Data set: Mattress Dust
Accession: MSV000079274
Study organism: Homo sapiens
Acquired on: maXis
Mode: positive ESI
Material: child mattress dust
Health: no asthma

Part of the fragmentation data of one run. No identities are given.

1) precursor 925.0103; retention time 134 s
677.9859/4%
789.9916/5%
922.0099/100%
923.0128/43%

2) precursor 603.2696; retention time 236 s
227.0593/43%
245.0706/67%
246.0755/4%
263.0814/49%
264.0812/8%
413.2610/5%
415.1653/100%
416.1655/25%
417.1658/6%
419.1572/5%
433.1726/5%

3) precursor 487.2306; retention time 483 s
142.9385/13%
367.2814/7%
401.1613/7%
407.2685/6%
419.1736/16%
437.1863/11%
485.2915/5%
487.2303/100%

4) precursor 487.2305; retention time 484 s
142.9375/14%
365.1543/3%
367.2824/6%
401.1656/3%
407.2759/7%
419.1798/9%
437.1833/6%
484.3621/3%
487.2298/100%

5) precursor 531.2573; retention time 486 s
411.3080/7%
412.3141/4%
427.2965/4%
451.3021/5%
529.3674/4%
531.2558/100%

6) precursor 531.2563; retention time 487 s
411.3051/7%
451.2987/5%
529.3713/5%
531.2558/100%

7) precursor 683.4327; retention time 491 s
339.1561/3%
683.4332/100%

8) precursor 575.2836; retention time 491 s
215.1266/7%
216.1288/4%
283.2629/7%
284.2667/5%
455.3352/8%
572.4517/3%
573.4078/5%
575.2827/100%

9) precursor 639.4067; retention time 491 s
553.3011/4%
639.4060/100%

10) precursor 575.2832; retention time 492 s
215.1284/12%
216.1309/3%
283.2625/11%
284.2635/4%
455.3325/15%
495.3222/3%
572.4505/4%
575.2825/100%

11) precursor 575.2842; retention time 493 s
283.2629/5%
291.2280/4%
455.3361/12%
495.3299/3%
575.2820/100%

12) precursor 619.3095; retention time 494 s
239.0860/2%
499.3605/7%
539.3548/3%
617.4109/3%
619.3094/100%

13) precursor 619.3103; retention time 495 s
142.9351/1%
239.0843/1%
319.2244/2%
499.3615/8%
500.3656/2%
539.3557/2%
617.4193/1%
619.3099/100%

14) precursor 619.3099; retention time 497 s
319.2289/3%
320.2274/1%
499.3608/7%
500.3628/3%
501.3616/1%
617.4385/1%
619.3093/100%

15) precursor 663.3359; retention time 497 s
184.0720/1%
283.1146/1%
543.3842/5%
544.3877/2%
561.4000/1%
563.4046/1%
583.3795/2%
661.4497/1%
663.3357/100%

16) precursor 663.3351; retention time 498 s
543.3913/4%
544.3913/1%
663.3347/100%

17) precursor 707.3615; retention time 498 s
587.4124/5%
605.4156/3%
606.4235/1%
607.4285/2%
707.3601/100%

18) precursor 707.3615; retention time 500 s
587.4106/3%
605.4246/2%
607.4318/4%
707.3593/100%

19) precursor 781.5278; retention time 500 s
781.5288/100%

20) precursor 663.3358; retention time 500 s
133.0895/4%
543.3833/6%
663.3350/100%

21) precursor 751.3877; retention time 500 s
631.4325/3%
649.4518/3%
650.4543/4%
651.4647/5%
652.4574/3%
751.3865/100%

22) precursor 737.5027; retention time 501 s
737.5015/100%

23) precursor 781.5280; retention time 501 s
184.0726/6%
781.5282/100%

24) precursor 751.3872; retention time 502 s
649.4496/5%
651.4504/4%
751.3870/100%

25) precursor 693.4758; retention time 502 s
693.4762/100%

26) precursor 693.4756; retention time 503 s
693.4755/100%

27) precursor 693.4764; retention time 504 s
355.2779/2%
693.4755/100%

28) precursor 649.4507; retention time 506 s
648.4112/3%
649.4499/100%

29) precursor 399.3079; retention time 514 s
311.2945/56%
312.2993/11%
399.3075/100%

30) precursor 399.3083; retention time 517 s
311.2936/18%
312.2975/6%
397.2919/3%
399.3078/100%

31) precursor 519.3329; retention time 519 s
133.0877/8%
177.1160/8%
221.1362/5%
282.2800/60%
283.2828/17%
377.2142/5%
476.1708/6%
519.3309/100%

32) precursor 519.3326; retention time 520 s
133.0841/8%
144.0762/8%
282.1924/11%
282.2794/100%
283.2821/25%
333.1873/6%
516.8197/8%
519.3328/90%

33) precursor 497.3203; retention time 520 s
133.0865/6%
177.1125/6%
333.1932/6%
494.3122/6%
497.3190/100%

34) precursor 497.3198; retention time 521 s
133.0880/10%
177.1112/7%
333.1895/7%
419.2224/7%
497.3187/100%

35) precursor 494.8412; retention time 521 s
133.0860/72%
144.0783/27%
177.1163/49%
282.2766/100%
283.2837/49%
333.1846/29%

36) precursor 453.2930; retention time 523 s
133.0862/12%
144.0775/9%
377.2199/15%
453.2921/100%

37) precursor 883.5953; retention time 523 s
177.1091/3%
883.5953/100%

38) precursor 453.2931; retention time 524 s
133.0872/14%
177.1156/19%
221.1388/10%
333.1904/10%
450.7916/10%
453.2912/100%

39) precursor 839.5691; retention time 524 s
839.5696/100%

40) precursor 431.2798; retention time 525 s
282.2774/42%
431.2834/100%

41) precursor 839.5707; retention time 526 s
133.0872/2%
839.5699/100%

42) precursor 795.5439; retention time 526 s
133.0882/1%
795.5442/100%

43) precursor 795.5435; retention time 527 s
133.0865/1%
177.1094/1%
795.5434/100%

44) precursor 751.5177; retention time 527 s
177.1164/1%
751.5168/100%

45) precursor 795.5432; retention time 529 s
795.5434/100%

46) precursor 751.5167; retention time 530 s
750.5666/1%
751.5162/100%
751.6581/1%

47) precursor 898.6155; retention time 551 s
897.6093/100%
898.6146/40%

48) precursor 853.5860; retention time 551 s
853.5860/100%

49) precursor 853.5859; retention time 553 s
177.1114/2%
853.5854/100%

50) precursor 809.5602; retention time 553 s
184.0739/2%
353.2657/1%
809.5607/100%

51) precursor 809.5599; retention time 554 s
133.0872/1%
177.1173/1%
184.0742/1%
809.5585/100%

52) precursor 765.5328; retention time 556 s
133.0869/1%
184.0736/1%
283.2580/1%
471.2381/1%
765.5317/100%

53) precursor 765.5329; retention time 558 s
184.0707/2%
765.5317/100%

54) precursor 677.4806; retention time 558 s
677.4797/100%

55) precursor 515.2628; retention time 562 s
142.9391/11%
395.3131/5%
396.3191/1%
411.3101/1%
435.3020/4%
436.3087/1%
513.3728/1%
515.2633/100%

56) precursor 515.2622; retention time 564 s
133.0840/3%
142.9393/7%
395.3124/5%
397.2654/3%
435.3039/3%
436.3090/3%
515.2615/100%

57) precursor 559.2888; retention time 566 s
142.9378/5%
439.3392/11%
440.3455/3%
559.2877/100%

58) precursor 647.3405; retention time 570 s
195.0582/1%
527.3897/4%
528.3942/2%
567.3846/1%
647.3403/100%

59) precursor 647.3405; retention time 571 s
527.3926/5%
528.3952/1%
543.3785/1%
567.3796/1%
647.3406/100%

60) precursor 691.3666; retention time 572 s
571.4173/3%
572.4221/2%
691.3657/100%
